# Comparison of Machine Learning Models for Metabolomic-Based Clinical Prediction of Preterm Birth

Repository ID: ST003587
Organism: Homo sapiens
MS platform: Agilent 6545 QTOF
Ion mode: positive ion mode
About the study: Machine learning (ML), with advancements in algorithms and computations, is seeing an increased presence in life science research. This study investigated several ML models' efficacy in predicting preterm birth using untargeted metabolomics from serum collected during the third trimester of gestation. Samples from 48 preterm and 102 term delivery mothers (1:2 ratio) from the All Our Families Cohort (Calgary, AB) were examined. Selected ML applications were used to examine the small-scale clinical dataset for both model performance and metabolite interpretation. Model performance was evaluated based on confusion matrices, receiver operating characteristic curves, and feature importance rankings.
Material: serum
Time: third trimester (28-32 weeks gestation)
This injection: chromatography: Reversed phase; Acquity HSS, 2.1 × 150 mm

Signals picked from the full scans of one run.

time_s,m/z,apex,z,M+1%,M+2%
143,149.020,2.4e3,-,-,-
143,152.069,2.0e3,-,-,-
144,61.007,1.0e3,-,-,-
144,127.039,8.1e2,-,-,-
144,104.008,7.2e2,-,-,-
146,182.984,9.7e2,-,-,-
146,211.094,6.7e2,-,-,-
146,242.100,8.0e2,-,-,-
147,157.096,3.2e3,-,-,-
147,111.091,2.0e3,-,-,-
149,136.075,8.0e2,-,-,-
149,164.920,7.3e2,-,-,-
149,141.052,6.0e2,-,-,-
149,202.143,1.7e3,-,-,-
149,169.066,9.0e2,-,-,-
149,163.034,2.3e3,-,-,-
150,195.082,2.6e3,-,-,-
150,209.092,3.0e3,-,-,-
150,234.133,3.5e3,1,12,-
150,260.149,7.0e2,-,-,-
151,169.047,3.5e3,-,-,-
151,215.052,1.6e3,-,-,-
151,334.172,8.0e2,-,-,-
152,275.109,2.6e3,1,14,-
153,226.104,7.3e2,-,-,-
153,287.109,6.2e2,-,-,-
154,306.149,1.2e3,-,-,-
154,77.038,2.6e3,-,-,-
154,172.096,1.7e3,-,-,-
154,149.059,4.7e3,1,12,-
154,225.123,2.6e3,-,-,-
154,119.072,8.8e2,-,-,-
154,189.071,6.7e2,-,-,-
154,191.078,6.5e2,-,-,-
155,283.164,1.1e3,-,-,-
155,210.049,2.5e3,-,-,-
155,167.067,1.9e3,-,-,-
155,105.070,1.2e3,-,-,-
155,91.054,3.0e3,-,-,-
155,118.065,8.2e2,-,-,-
155,280.090,7.8e2,-,-,-
156,188.068,5.0e3,-,-,-
156,243.083,2.8e3,1,13,-
156,93.070,1.6e3,-,-,-
156,102.046,1.3e3,-,-,-
156,471.229,8.0e2,-,-,-
156,282.118,1.6e3,-,-,-
156,324.160,1.0e3,-,-,-
156,250.038,8.8e2,-,-,-
157,279.130,6.3e2,-,-,-
157,87.080,2.1e3,-,-,-
157,211.057,1.2e3,-,-,-
158,92.535,1.9e3,-,-,-
158,124.064,8.6e2,-,-,-
158,118.046,2.2e3,-,-,-
158,328.138,9.1e2,-,-,-
158,265.153,8.2e2,-,-,-
159,175.107,1.0e3,-,-,-
159,90.028,6.7e2,-,-,-
159,228.089,1.1e3,-,-,-
161,187.057,1.2e3,-,-,-
161,159.065,8.0e2,-,-,-
161,184.028,7.0e2,-,-,-
161,203.052,4.9e3,1,7,-
161,155.068,9.0e2,-,-,-
161,240.101,7.1e2,-,-,-
161,90.008,6.4e2,-,-,-
162,173.080,2.3e3,-,-,-
162,133.105,1.5e3,-,-,-
162,191.068,1.2e3,-,-,-
162,158.118,4.0e3,1,9,-
162,215.124,6.1e2,-,-,-
163,204.123,1.7e3,-,-,-
163,114.091,1.6e3,-,-,-
164,90.091,2.9e3,-,-,-
164,285.177,2.0e3,-,-,-
164,261.059,7.9e2,-,-,-
165,271.075,6.6e2,-,-,-
166,180.101,9.1e2,-,-,-
166,66.004,7.7e2,-,-,-
166,187.094,1.3e3,-,-,-
167,158.002,1.2e3,-,-,-
167,186.074,9.1e2,-,-,-
167,181.094,1.5e3,-,-,-
167,231.083,1.1e3,-,-,-
168,326.242,8.5e2,-,-,-
168,97.065,7.8e2,-,-,-
168,205.044,3.1e3,-,-,-
168,139.075,1.9e3,-,-,-
168,169.083,1.1e3,-,-,-
168,319.098,7.9e2,-,-,-
168,146.041,7.3e2,-,-,-
168,165.052,6.5e2,-,-,-
169,125.059,1.3e3,-,-,-
169,120.531,1.1e3,-,-,-
169,195.063,1.2e3,-,-,-
169,269.148,7.8e2,-,-,-
170,123.091,8.5e2,-,-,-
170,295.127,1.7e3,-,-,-
170,224.126,1.4e3,-,-,-
171,334.172,1.5e3,-,-,-
171,225.082,7.6e2,-,-,-
171,185.042,1.6e3,-,-,-
171,219.112,1.1e3,-,-,-
171,321.141,2.3e3,1,16,-
171,246.144,1.8e3,-,-,-
171,216.123,1.6e3,-,-,-
171,307.161,1.0e3,-,-,-
171,239.088,9.8e2,-,-,-
172,299.159,9.3e2,-,-,-
172,240.084,7.6e2,-,-,-
172,320.157,2.5e3,-,-,-
172,147.052,3.3e3,-,-,-
172,218.175,9.8e2,-,-,-
173,182.078,1.3e3,-,-,-
173,197.078,3.4e3,-,-,-
173,207.087,3.4e3,1,24,-
173,224.089,8.3e2,-,-,-
174,167.067,3.1e3,-,-,-
174,171.062,2.8e3,-,-,-
174,215.089,2.2e3,-,-,-
174,61.007,1.2e3,-,-,-
174,130.065,8.7e2,-,-,-
174,211.093,3.1e3,-,-,-
174,228.084,9.7e2,-,-,-
174,152.107,7.9e2,-,-,-
174,260.159,6.7e2,-,-,-
174,201.073,2.2e3,-,-,-
175,170.079,1.1e3,-,-,-
175,132.004,3.2e3,-,-,-
175,319.139,2.6e3,-,-,-
175,302.146,1.2e3,-,-,-
176,342.155,2.2e3,1,18,-
176,84.959,1.9e3,-,-,-
176,171.582,1.3e3,2,23,-
176,255.083,1.3e3,-,-,-
176,259.075,7.1e2,-,-,-
176,222.079,2.0e3,-,-,-
177,184.169,1.5e3,-,-,-
177,68.993,2.8e3,-,-,-
177,164.068,1.7e3,-,-,-
178,233.077,9.7e2,-,-,-
178,107.541,7.0e2,-,-,-
178,117.540,6.5e2,-,-,-
178,133.051,6.0e2,-,-,-
178,219.053,2.0e3,-,-,-
178,296.064,7.8e2,-,-,-
178,203.138,2.1e3,-,-,-
178,87.028,8.0e2,-,-,-
179,181.047,1.7e3,-,-,-
179,212.148,7.2e2,-,-,-
179,264.613,1.7e3,2,32,-
180,273.093,1.1e3,-,-,-
180,155.068,9.8e2,-,-,-
180,125.106,8.6e2,-,-,-
180,188.031,8.0e2,-,-,-
180,379.710,4.7e3,2,33,-
180,138.053,1.9e3,-,-,-
180,116.070,1.2e3,-,-,-
180,206.138,3.1e3,-,-,-
180,242.100,1.1e3,-,-,-
181,231.083,2.3e3,-,-,-
181,437.310,1.3e3,1,22,-
181,178.123,6.1e2,-,-,-
182,249.159,1.3e3,-,-,-
182,147.030,1.4e3,-,-,-
182,121.520,9.2e2,-,-,-
182,207.023,8.4e2,-,-,-
182,101.007,6.6e2,-,-,-
182,180.063,1.5e3,-,-,-
182,289.124,1.1e3,-,-,-
182,214.143,9.2e2,-,-,-
182,249.063,8.6e2,-,-,-
182,111.044,6.2e2,-,-,-
183,223.107,8.9e2,-,-,-
183,125.986,3.7e3,-,-,-
183,173.078,2.8e3,-,-,-
183,146.117,6.2e2,-,-,-
183,232.154,4.8e3,1,13,-
183,211.143,1.5e3,-,-,-
183,203.088,1.1e3,-,-,-
183,218.138,8.8e2,-,-,-
184,167.067,1.9e3,-,-,-
184,238.107,1.3e3,-,-,-
184,257.148,8.3e2,-,-,-
185,168.063,5.1e3,1,7,-
185,176.073,2.1e3,-,-,-
185,170.081,1.1e3,-,-,-
185,192.063,7.6e2,-,-,-
185,201.073,3.1e3,-,-,-
185,215.089,1.9e3,-,-,-
185,170.118,1.8e3,-,-,-
186,257.098,3.0e3,-,-,-
186,130.526,1.2e3,-,-,-
186,279.131,1.2e3,-,-,-
186,151.039,9.2e2,-,-,-
186,225.110,8.4e2,-,-,-
186,110.011,7.5e2,-,-,-
186,271.040,7.3e2,-,-,-
186,247.128,6.6e2,-,-,-
186,140.068,2.5e3,-,-,-
186,195.063,1.0e3,-,-,-
186,227.052,8.2e2,-,-,-
186,229.069,4.0e3,-,-,-
186,239.088,2.1e3,1,15,-
186,293.146,6.6e2,-,-,-
187,144.102,9.0e2,-,-,-
187,169.097,1.2e3,-,-,-
187,184.094,7.1e2,-,-,-
188,201.109,1.4e3,-,-,-
188,194.079,1.1e3,-,-,-
188,253.152,9.7e2,-,-,-
189,172.133,2.9e3,-,-,-
189,124.075,8.6e2,-,-,-
189,107.541,1.6e3,-,-,-
190,251.055,1.3e3,-,-,-
190,224.127,1.0e3,-,-,-
190,200.127,6.4e2,-,-,-
190,236.044,6.1e2,-,-,-
190,87.028,1.5e3,-,-,-
190,212.094,8.1e2,-,-,-
190,319.135,6.7e2,-,-,-
190,277.124,6.3e2,-,-,-
190,204.158,1.1e3,-,-,-
190,133.051,8.0e2,-,-,-
190,144.080,6.9e2,-,-,-
190,205.044,6.0e2,-,-,-
191,183.063,4.3e3,-,-,-
191,225.121,6.8e2,-,-,-
191,224.089,1.4e3,-,-,-
191,210.073,1.1e3,-,-,-
191,149.057,9.5e2,-,-,-
191,296.148,6.2e2,-,-,-
192,300.133,1.1e3,-,-,-
192,242.100,1.1e3,-,-,-
192,235.055,6.1e2,-,-,-
192,193.083,2.5e3,-,-,-
193,146.117,2.1e3,-,-,-
193,247.114,1.3e3,-,-,-
193,231.083,1.0e3,-,-,-
193,168.100,9.2e2,-,-,-
193,287.109,2.7e3,1,12,-
193,185.128,1.6e3,-,-,-
193,399.233,9.9e2,-,-,-
193,126.055,9.9e2,-,-,-
193,100.112,8.2e2,-,-,-
193,108.044,6.9e2,-,-,-
194,221.089,2.0e3,-,-,-
194,111.043,8.3e2,-,-,-
195,208.094,1.7e3,-,-,-
195,165.052,1.4e3,-,-,-
195,111.525,6.2e2,-,-,-
195,214.143,3.1e3,1,10,-
195,143.070,2.7e3,-,-,-
195,174.052,2.7e3,1,10,-
195,334.172,7.5e2,-,-,-
195,190.143,6.7e2,-,-,-
195,269.149,6.3e2,-,-,-
196,152.070,4.5e3,1,9,-
196,268.116,3.9e3,-,-,-
196,354.154,7.3e2,-,-,-
196,97.065,6.1e2,-,-,-
196,283.164,1.1e3,-,-,-
196,102.033,9.3e2,-,-,-
196,180.063,8.2e2,-,-,-
196,165.112,2.7e3,-,-,-
197,491.655,3.7e3,2,43,-
197,472.681,1.9e3,2,44,-
197,276.143,1.9e3,1,17,-
197,249.063,1.2e3,-,-,-
197,153.052,1.1e3,-,-,-
197,164.068,8.7e2,-,-,-
197,105.525,7.6e2,-,-,-
197,131.036,6.6e2,-,-,-
197,966.338,2.4e3,1,38,-
197,944.356,2.0e3,1,37,-
197,175.034,1.5e3,-,-,-
197,303.140,1.2e3,-,-,-
197,335.157,1.0e3,-,-,-
198,255.083,8.8e2,-,-,-
198,273.130,1.2e3,-,-,-
198,189.074,8.4e2,-,-,-
198,309.179,6.7e2,-,-,-
199,250.104,1.1e3,-,-,-
199,238.104,1.2e3,-,-,-
199,258.169,2.5e3,-,-,-
200,191.092,2.7e3,1,17,-
200,173.080,1.3e3,-,-,-
200,222.112,7.7e2,-,-,-
200,235.054,6.0e2,-,-,-
200,195.074,1.7e3,-,-,-
200,197.128,6.3e2,-,-,-
201,582.297,2.2e3,1,27,-
201,180.101,9.4e2,-,-,-
201,225.073,3.4e3,-,-,-
201,199.058,3.0e3,-,-,-
201,280.128,1.5e3,-,-,-
201,220.057,6.0e2,-,-,-
201,270.143,8.4e2,-,-,-
201,254.100,7.9e2,-,-,-
202,323.156,3.6e3,1,17,-
202,277.116,1.1e3,-,-,-
202,111.080,9.9e2,-,-,-
202,378.198,9.3e2,-,-,-
202,228.123,8.9e2,-,-,-
202,167.997,2.1e3,-,-,-
202,109.064,1.5e3,-,-,-
202,167.068,1.5e3,-,-,-
202,57.069,1.1e3,-,-,-
202,351.151,1.1e3,-,-,-
202,124.007,8.3e2,-,-,-
202,124.041,8.0e2,-,-,-
202,264.038,7.7e2,-,-,-
202,110.011,7.6e2,-,-,-
202,391.130,6.4e2,-,-,-
202,210.081,6.1e2,-,-,-
202,223.094,6.0e2,-,-,-
202,247.048,4.8e3,1,9,-
202,229.104,3.4e3,1,11,-
202,145.086,2.6e3,-,-,-
202,363.131,2.3e3,1,14,-
202,257.098,1.7e3,-,-,-
202,173.065,1.5e3,-,-,-
202,337.172,7.3e2,-,-,-
202,98.975,7.2e2,-,-,-
202,164.061,6.2e2,-,-,-
203,485.356,1.5e3,-,-,-
203,367.148,1.2e3,-,-,-
203,103.528,1.1e3,-,-,-
203,293.090,8.5e2,-,-,-
203,432.209,2.4e3,1,22,-
203,163.034,1.3e3,-,-,-
203,242.069,8.9e2,-,-,-
203,418.193,6.4e2,-,-,-
203,105.015,6.3e2,-,-,-
203,243.183,4.4e3,2,32,-
203,225.110,3.6e3,-,-,-
203,260.149,2.8e3,-,-,-
203,241.068,2.7e3,-,-,-
203,334.172,1.8e3,-,-,-
203,202.108,1.1e3,-,-,-
203,425.188,9.8e2,-,-,-
203,228.129,7.9e2,-,-,-
203,202.047,7.8e2,-,-,-
203,196.094,7.2e2,-,-,-
204,211.143,2.1e3,-,-,-
204,184.097,1.7e3,-,-,-
204,367.182,1.6e3,-,-,-
204,395.177,1.5e3,-,-,-
204,437.310,8.1e2,-,-,-
204,180.063,6.2e2,-,-,-
204,321.141,2.4e3,-,-,-
204,255.120,1.0e3,-,-,-
204,316.162,7.6e2,-,-,-
204,237.073,6.8e2,-,-,-
204,178.084,1.6e3,-,-,-
204,299.159,9.5e2,-,-,-
205,227.088,5.0e3,1,10,-
205,194.079,1.2e3,-,-,-
205,294.142,9.4e2,-,-,-
205,102.091,8.4e2,-,-,-
205,385.710,7.9e2,2,49,-
205,189.123,7.4e2,-,-,-
205,120.080,4.1e3,1,9,-
205,139.051,1.3e3,-,-,-
205,323.099,8.6e2,-,-,-
205,256.174,6.3e2,-,-,-
205,239.148,2.4e3,1,13,-
205,233.089,1.1e3,-,-,-
205,318.164,7.6e2,-,-,-
206,293.146,4.3e3,-,-,-
206,133.051,8.0e2,-,-,-
206,87.028,1.2e3,-,-,-
206,73.065,1.1e3,-,-,-
206,107.541,7.8e2,-,-,-
206,285.149,7.3e2,-,-,-
206,548.378,7.1e2,-,-,-
206,219.053,2.4e3,-,-,-
206,205.044,8.8e2,-,-,-
206,89.059,8.7e2,-,-,-
206,145.017,8.2e2,-,-,-
206,259.048,6.4e2,-,-,-
207,111.044,3.7e3,1,11,-
207,166.085,3.7e3,1,8,-
207,569.291,2.3e3,1,25,-
207,144.102,1.3e3,-,-,-
207,104.518,8.5e2,-,-,-
207,208.028,7.4e2,-,-,-
207,167.001,3.0e3,-,-,-
207,173.018,2.9e3,-,-,-
207,151.039,1.4e3,-,-,-
207,346.175,7.8e2,-,-,-
207,117.102,3.4e3,-,-,-
207,241.154,8.9e2,-,-,-
207,247.114,7.7e2,-,-,-
207,130.527,6.0e2,-,-,-
208,271.078,7.4e2,-,-,-
208,203.053,2.0e3,-,-,-
208,543.293,1.2e3,-,-,-
208,221.169,8.9e2,-,-,-
